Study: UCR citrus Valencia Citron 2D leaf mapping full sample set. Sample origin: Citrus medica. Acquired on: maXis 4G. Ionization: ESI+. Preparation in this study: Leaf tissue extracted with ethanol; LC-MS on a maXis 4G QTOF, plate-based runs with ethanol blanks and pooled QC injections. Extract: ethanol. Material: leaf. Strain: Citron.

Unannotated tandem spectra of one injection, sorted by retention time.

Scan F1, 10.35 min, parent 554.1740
207.027;14
223.065;70
224.062;17
225.040;32
226.051;12
227.020;9
281.048;12
285.007;31
297.086;13
298.077;8
299.057;43
300.062;24
301.051;11
355.069;37
356.072;23
371.098;100
372.102;22
445.121;14

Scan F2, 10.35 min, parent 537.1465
223.065;60
224.064;14
225.043;48
266.997;14
281.049;38
285.010;70
286.007;22
287.008;20
299.060;48
303.025;18
355.070;100
356.070;38
357.072;32
371.065;18
371.100;79
372.101;30
373.097;35
535.250;15

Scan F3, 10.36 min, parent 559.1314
224.061;2
225.039;2
225.061;2
226.047;1
227.041;1
285.011;1
287.009;2
288.059;1
298.088;1
299.063;1
299.079;1
301.056;1
371.102;3
372.102;3
373.104;4
374.100;2
392.286;1
559.132;100

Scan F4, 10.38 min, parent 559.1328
138.050;2
175.130;2
223.065;6
224.064;2
239.092;3
286.012;2
297.086;2
298.090;2
300.057;2
305.100;2
355.048;2
357.062;2
358.054;2
358.095;2
373.088;6
374.103;3
557.302;2
559.130;100

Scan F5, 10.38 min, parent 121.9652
114.977;11
121.963;100

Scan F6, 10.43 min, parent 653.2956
391.215;9
401.193;8
419.202;8
448.265;8
452.223;15
453.234;11
461.186;9
492.203;9
493.257;14
503.243;10
505.286;9
521.249;34
537.242;14
547.222;10
565.248;100
566.240;25
567.232;9
653.296;98

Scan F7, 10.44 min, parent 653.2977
281.126;3
420.219;7
452.215;5
463.207;5
477.226;4
479.242;4
485.998;4
488.211;6
494.275;5
503.247;12
504.250;5
521.245;7
537.246;7
547.235;5
565.250;60
566.251;21
607.265;4
653.301;100

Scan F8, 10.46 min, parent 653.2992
390.169;4
419.231;5
433.157;4
452.225;7
465.230;4
470.790;4
479.247;8
489.220;4
491.204;4
493.282;4
503.239;10
521.248;7
537.248;9
538.259;4
565.246;64
565.298;4
566.248;23
653.296;100

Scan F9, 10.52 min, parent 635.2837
299.158;8
360.153;8
418.187;20
429.193;8
433.228;8
445.200;17
446.208;19
447.217;19
460.177;11
474.199;8
475.208;20
487.217;9
547.272;13
548.243;10
575.259;33
607.298;13
608.290;13
635.289;100

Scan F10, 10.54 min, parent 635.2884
217.067;12
233.055;11
295.099;12
390.180;20
446.210;16
447.204;16
462.206;12
474.205;27
476.203;28
488.205;19
519.216;12
529.213;14
548.261;13
549.243;14
575.270;52
593.276;16
607.287;17
635.288;100

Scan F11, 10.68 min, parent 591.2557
87.979;10
207.132;12
244.093;9
280.831;12
342.144;9
391.199;11
446.234;17
447.180;9
462.291;10
475.187;9
476.215;10
517.231;21
559.245;9
563.272;35
564.274;12
570.171;9
589.730;11
591.259;100

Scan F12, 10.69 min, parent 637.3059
261.191;9
393.160;8
407.227;11
447.215;16
508.202;8
508.321;8
573.430;9
591.264;17
593.283;12
595.285;10
608.293;10
609.303;38
610.307;10
611.296;8
619.310;10
626.737;11
635.307;19
637.304;100

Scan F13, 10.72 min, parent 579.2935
192.053;10
368.347;10
417.181;9
431.187;10
435.221;18
443.175;11
445.202;22
449.193;11
459.207;10
460.224;17
461.233;28
473.237;10
474.246;9
475.218;9
535.266;11
561.286;40
562.300;10
579.290;100

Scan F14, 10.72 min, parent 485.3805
211.039;5
215.965;6
275.127;5
297.186;5
315.918;4
395.883;3
397.876;4
403.765;4
460.789;4
485.379;100

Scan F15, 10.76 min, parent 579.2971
221.111;8
225.139;10
235.118;8
253.058;13
363.160;8
405.213;14
435.214;8
436.225;8
445.191;8
460.215;15
461.191;9
461.234;11
523.313;8
533.305;9
543.027;8
561.280;23
562.287;13
579.296;100

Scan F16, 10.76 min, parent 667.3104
171.015;13
191.069;11
310.126;16
420.223;19
468.783;18
477.270;18
481.254;24
503.214;12
503.248;23
505.226;13
521.255;17
537.260;18
565.244;87
566.241;50
567.258;16
580.316;15
663.548;12
667.316;100

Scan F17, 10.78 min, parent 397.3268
165.084;5
211.106;12
212.979;9
261.163;8
334.829;6
335.838;5
348.983;6
369.847;5
393.148;8
393.353;4
395.279;5
397.328;100

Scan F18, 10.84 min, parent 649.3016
211.113;4
341.149;4
419.230;5
433.207;8
446.171;4
447.214;9
462.208;7
474.215;5
475.216;8
492.263;4
547.233;7
547.279;4
575.257;22
576.282;6
621.311;5
622.304;5
643.177;4
649.300;100

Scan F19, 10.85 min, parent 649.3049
176.120;3
401.128;3
421.226;4
431.229;3
447.216;5
448.224;7
460.268;3
473.198;4
474.200;5
475.208;9
547.240;4
548.272;4
549.260;3
549.322;4
575.261;20
576.276;11
621.308;5
649.308;100

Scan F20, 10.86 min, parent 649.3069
403.199;4
431.192;4
445.212;7
447.222;6
448.234;4
461.195;3
475.211;5
503.250;3
504.590;4
505.257;3
519.238;4
531.232;3
547.285;3
548.316;3
551.358;3
575.267;17
640.407;5
649.302;100

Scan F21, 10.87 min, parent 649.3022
146.115;5
293.877;6
300.945;4
351.201;7
391.185;4
404.168;4
431.195;4
432.198;5
448.179;4
475.260;5
498.845;4
501.230;4
547.265;12
575.262;30
576.273;6
583.928;4
626.737;5
649.303;100

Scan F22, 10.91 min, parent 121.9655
121.967;100
122.019;10
122.069;6

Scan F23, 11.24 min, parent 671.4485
159.007;6
184.886;7
221.116;8
335.182;18
354.979;6
378.127;7
385.968;6
391.197;16
419.026;6
451.287;5
514.215;9
551.269;6
563.295;5
614.767;7
636.467;6
667.323;6
668.312;6
671.447;100

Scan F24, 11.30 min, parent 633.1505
223.064;2
224.066;3
225.061;1
226.040;1
277.179;1
285.009;2
355.066;2
356.073;2
357.066;4
361.031;1
371.100;3
372.110;3
373.100;6
374.101;2
447.121;1
613.436;1
631.464;1
633.150;100

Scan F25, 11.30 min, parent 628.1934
223.062;43
224.061;18
225.042;49
267.995;32
268.984;21
285.010;66
297.079;30
299.058;32
299.091;25
301.063;24
303.012;16
355.069;60
356.072;27
371.105;100
372.096;44
373.085;24
373.101;25
446.117;24

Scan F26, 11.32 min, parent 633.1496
169.052;2
223.049;2
223.115;2
241.093;2
283.040;2
285.009;2
297.084;3
298.083;2
357.070;2
371.103;8
372.104;5
373.094;7
445.130;2
448.142;2
544.696;2
582.408;3
618.427;2
633.151;100

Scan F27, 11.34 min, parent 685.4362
195.095;7
247.058;7
261.005;5
264.129;7
323.141;7
327.082;7
353.844;10
427.023;9
452.224;6
480.944;6
481.310;7
490.964;6
539.767;6
583.318;6
641.928;6
666.475;7
682.494;7
685.442;100

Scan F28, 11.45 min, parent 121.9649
119.969;4
121.966;100

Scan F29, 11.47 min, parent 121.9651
100.509;4
121.966;100

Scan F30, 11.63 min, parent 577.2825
405.204;10
406.213;16
422.243;7
433.198;8
434.208;7
461.228;12
473.195;9
476.219;9
477.225;8
487.218;6
488.220;10
489.220;15
503.245;66
504.248;23
521.245;11
549.284;75
550.286;15
577.278;100

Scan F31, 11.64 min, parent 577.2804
376.171;5
405.209;5
406.215;17
421.237;19
422.238;6
433.203;5
445.202;7
448.227;5
461.194;16
475.236;5
476.217;18
488.215;7
503.244;49
504.246;10
521.249;7
549.284;72
550.286;28
577.282;100

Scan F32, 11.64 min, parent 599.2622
229.147;4
242.850;6
291.138;7
309.943;5
385.002;6
388.925;7
420.030;8
423.776;4
450.825;5
504.932;9
525.215;5
571.084;6
593.156;5
595.893;9
597.507;6
599.259;100

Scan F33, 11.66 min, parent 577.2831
406.217;8
419.223;7
421.239;5
422.252;3
461.198;7
462.195;3
473.195;4
476.224;5
477.234;3
488.222;4
489.226;5
503.245;21
504.250;11
521.259;4
549.283;45
550.295;13
575.509;5
577.280;100

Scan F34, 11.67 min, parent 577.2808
231.951;4
376.184;6
383.027;4
410.878;4
443.303;4
475.207;5
476.222;7
476.267;5
503.205;4
503.250;14
504.253;9
505.259;6
549.080;4
549.289;19
550.292;13
574.097;5
575.709;4
577.282;100

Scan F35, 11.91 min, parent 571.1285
190.900;10
211.093;9
321.911;9
358.938;8
364.852;16
381.179;12
428.723;8
435.129;6
453.047;10
505.125;18
505.815;7
509.745;10
528.052;13
533.195;8
543.109;7
545.107;20
567.885;11
571.129;100

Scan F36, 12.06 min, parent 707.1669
190.999;2
225.054;1
226.043;2
275.079;1
285.008;4
297.086;3
298.084;3
300.065;4
301.061;2
305.021;3
371.100;6
373.098;4
431.086;2
447.115;2
489.726;2
580.977;2
701.456;1
707.170;100

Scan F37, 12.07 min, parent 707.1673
223.064;2
225.043;2
227.028;1
285.006;2
299.064;1
300.053;1
301.063;1
302.053;1
355.069;2
356.070;2
357.062;1
360.028;1
371.100;6
372.106;2
373.098;2
374.100;2
447.123;2
707.169;100

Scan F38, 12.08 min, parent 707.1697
191.000;1
223.074;2
225.048;1
227.043;1
285.012;2
299.085;1
356.072;2
357.070;2
361.028;1
371.105;3
372.102;2
373.099;4
430.085;3
431.088;1
447.122;1
521.131;1
704.632;1
707.170;100

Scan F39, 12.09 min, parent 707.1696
182.891;4
189.125;5
195.986;3
207.010;4
216.086;4
223.067;6
225.057;3
227.036;3
241.103;3
268.819;3
316.927;3
356.900;3
363.027;3
368.010;5
542.963;4
614.017;3
682.270;3
707.172;100

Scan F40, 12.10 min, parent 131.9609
86.094;13
112.018;14
121.966;100
123.951;5

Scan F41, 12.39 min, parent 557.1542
80.948;3
169.054;3
173.086;4
224.066;5
225.063;6
237.982;6
240.055;3
241.098;4
248.991;3
260.113;3
274.181;4
279.195;3
292.231;3
293.135;3
320.908;3
511.366;3
554.426;5
557.151;100

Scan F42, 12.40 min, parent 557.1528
87.974;3
168.040;3
190.973;3
210.005;3
225.062;3
241.092;3
249.063;4
285.816;3
305.079;3
305.222;5
343.775;4
371.106;3
373.102;9
421.188;3
448.112;3
482.316;4
533.239;3
557.155;100

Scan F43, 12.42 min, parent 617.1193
80.947;7
211.006;6
226.036;9
226.072;6
282.057;7
284.807;6
285.054;9
298.082;6
299.071;8
351.965;6
402.237;6
405.771;6
417.862;9
426.893;6
444.693;6
605.480;11
614.145;7
617.119;100

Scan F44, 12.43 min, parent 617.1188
93.063;5
151.022;4
152.957;5
168.037;5
210.017;5
227.013;5
227.039;9
261.948;4
285.023;4
295.159;4
299.059;6
303.077;5
358.067;6
442.267;4
471.222;5
491.368;6
582.303;4
617.119;100

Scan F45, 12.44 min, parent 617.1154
223.057;5
223.083;5
225.046;7
226.040;5
270.174;6
287.010;5
300.061;7
301.077;9
356.060;7
357.053;5
357.076;7
358.076;5
421.235;7
475.996;5
517.435;5
595.849;5
615.580;6
617.117;100

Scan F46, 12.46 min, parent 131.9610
103.954;8
107.951;5
112.967;11
115.963;8
115.978;6
121.965;100
123.964;10
128.025;11
131.963;13

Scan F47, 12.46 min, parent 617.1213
211.089;8
226.040;7
227.039;9
228.020;7
261.067;11
269.001;8
286.898;9
297.077;14
299.074;14
300.064;13
349.045;9
371.047;8
374.104;7
415.044;8
513.516;12
553.010;8
601.034;10
617.120;100

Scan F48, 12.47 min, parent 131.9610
109.016;20
120.963;5
121.965;100
123.963;28
131.959;7

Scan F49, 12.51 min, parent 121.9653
90.938;2
121.966;100

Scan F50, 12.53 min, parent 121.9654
121.965;100
122.065;4
122.096;9

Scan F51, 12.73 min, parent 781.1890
151.038;4
179.114;6
189.962;5
224.063;9
226.041;9
267.000;7
282.055;5
298.082;6
299.060;6
300.066;5
355.070;11
356.073;7
357.068;11
359.027;6
374.105;6
429.088;6
693.884;4
781.189;100

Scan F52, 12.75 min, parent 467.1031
149.045;6
156.978;7
223.095;5
237.113;5
251.129;5
285.012;4
288.873;7
295.898;4
297.080;8
330.187;5
339.165;6
348.292;6
362.031;4
423.991;4
464.171;6
464.309;6
465.198;8
467.100;100

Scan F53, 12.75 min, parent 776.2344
167.056;17
223.062;24
225.046;20
267.000;22
281.051;17
285.011;52
297.089;20
298.081;16
299.061;62
355.072;100
356.068;41
357.074;17
359.031;36
361.022;15
371.100;89
373.106;15
429.093;18
445.122;30

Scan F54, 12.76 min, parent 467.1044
90.972;6
169.049;4
172.993;5
191.007;5
225.040;6
229.024;6
244.053;3
323.124;3
352.147;4
386.906;6
389.271;6
465.245;4
465.433;5
467.102;100

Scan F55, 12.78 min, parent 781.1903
91.056;5
223.066;5
225.044;5
226.042;6
246.044;8
265.028;5
276.034;6
297.935;5
356.076;7
358.065;5
360.037;6
373.098;7
420.272;5
431.077;8
436.133;6
777.459;6
779.508;7
781.189;100

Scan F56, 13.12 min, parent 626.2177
207.007;12
223.061;43
225.045;42
250.010;12
281.052;22
285.014;15
297.089;20
299.062;100
342.990;11
355.071;70
356.067;21
357.065;25
359.022;15
371.105;45
372.102;21
373.104;17
445.121;28
446.121;19

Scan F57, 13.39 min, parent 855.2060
167.055;9
223.067;12
266.997;10
285.010;12
297.082;9
299.060;15
355.067;20
356.070;8
357.069;8
360.032;12
371.106;35
372.102;22
373.097;15
445.118;14
446.120;9
447.124;9
503.100;8
855.206;100

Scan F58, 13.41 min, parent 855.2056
223.065;9
225.045;10
285.007;8
297.084;13
299.069;12
300.063;9
355.071;17
357.069;15
371.102;25
372.104;18
373.102;23
374.100;10
429.103;8
431.082;8
445.117;17
446.121;11
447.116;12
855.207;100

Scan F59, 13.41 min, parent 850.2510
223.067;57
225.040;59
227.046;19
281.051;21
285.012;50
297.092;22
299.060;42
300.064;27
355.068;72
356.068;25
359.032;52
360.034;20
371.101;100
372.090;28
415.032;20
429.084;29
445.117;36
446.130;24

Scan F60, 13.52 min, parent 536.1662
167.055;13
239.095;10
281.048;15
282.283;9
299.059;100
300.070;13
301.055;9
344.980;16
415.029;20
415.057;12
503.109;51
504.112;12
505.096;14
519.144;32
520.136;13
521.103;8
521.136;10
536.168;45

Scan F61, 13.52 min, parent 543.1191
123.042;4
125.100;4
193.121;6
241.091;4
261.058;4
301.070;7
302.059;9
311.089;5
322.884;4
337.158;4
416.043;4
501.822;5
503.004;4
525.126;4
540.957;7
541.123;100
541.300;4
543.123;41

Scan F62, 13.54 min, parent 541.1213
167.054;2
181.082;2
281.050;3
299.064;5
300.064;3
301.062;4
302.058;3
417.031;2
505.102;8
505.166;3
506.090;4
507.094;2
520.131;2
521.138;7
523.139;2
538.165;8
539.166;3
541.122;100

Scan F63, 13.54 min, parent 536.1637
149.046;11
150.048;10
167.051;18
225.043;7
240.095;5
281.048;19
283.032;8
299.061;100
300.060;17
301.053;11
302.065;7
326.961;7
415.035;21
503.116;18
504.099;8
504.121;7
520.138;9
536.163;14

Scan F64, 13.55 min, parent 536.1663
149.040;20
167.052;26
239.097;17
266.996;13
283.032;28
299.060;100
300.061;18
301.059;26
364.991;15
415.038;24
416.034;14
503.107;56
504.103;30
505.104;15
519.140;71
520.128;16
521.141;17
536.165;47

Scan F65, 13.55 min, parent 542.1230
282.076;11
289.116;9
293.177;7
300.050;8
300.079;9
303.059;8
336.797;11
348.963;10
355.139;9
365.983;9
372.176;7
380.164;9
506.105;8
507.103;13
519.084;11
522.138;7
534.334;11
542.121;100

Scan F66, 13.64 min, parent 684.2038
225.040;19
226.050;13
239.094;28
283.030;13
285.013;16
286.017;18
299.063;24
355.070;38
356.079;14
359.029;77
360.026;18
361.021;12
400.986;14
429.091;88
430.086;40
431.087;40
652.157;15
684.206;100

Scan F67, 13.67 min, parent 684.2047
167.058;16
225.043;24
239.097;39
281.053;10
285.014;13
299.064;26
341.021;14
355.068;41
356.073;14
357.077;10
359.030;31
360.029;9
418.993;9
429.090;75
430.086;29
431.084;17
474.996;8
684.202;100

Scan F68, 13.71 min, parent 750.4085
103.069;5
113.067;5
133.971;6
219.098;6
264.965;5
277.150;5
293.020;5
387.203;6
473.167;8
487.184;11
594.325;6
654.328;6
693.341;24
696.380;6
709.378;100
710.380;23
711.383;36
712.371;12

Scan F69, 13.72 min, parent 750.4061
175.117;5
215.988;4
271.080;4
331.144;9
335.064;4
387.203;8
441.292;6
489.203;4
505.182;6
653.334;5
693.336;20
694.359;9
695.336;8
709.380;100
710.386;48
711.385;50
712.388;25
713.377;6

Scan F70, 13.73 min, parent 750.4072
147.114;3
219.091;5
255.070;3
311.154;3
331.148;3
333.055;4
345.124;3
487.187;3
583.267;4
693.345;11
694.338;5
695.353;6
709.382;100
709.449;6
710.384;48
711.378;47
712.385;15
713.391;3

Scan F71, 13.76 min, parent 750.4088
219.094;4
317.033;2
331.150;2
387.207;3
388.219;4
471.156;3
473.149;3
631.433;2
637.288;2
677.313;2
693.347;9
694.355;5
695.356;4
709.382;100
709.471;2
710.385;39
711.380;42
712.380;23

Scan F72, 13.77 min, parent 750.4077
191.147;2
219.094;3
331.150;3
431.114;2
505.196;2
693.355;8
694.357;4
695.354;3
696.353;4
709.382;100
710.385;39
711.384;42
712.387;17

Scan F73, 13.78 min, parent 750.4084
219.094;2
387.207;3
471.151;4
487.184;4
693.349;10
694.352;4
695.355;4
696.350;3
709.381;100
710.385;45
711.382;39
712.383;15
713.384;5

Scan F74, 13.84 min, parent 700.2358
223.062;50
225.042;23
281.048;15
285.006;20
297.081;33
298.079;19
299.061;53
355.070;67
356.075;33
357.068;20
359.034;32
371.102;100
372.107;28
373.097;25
445.122;41
447.122;13
448.110;20
645.381;25
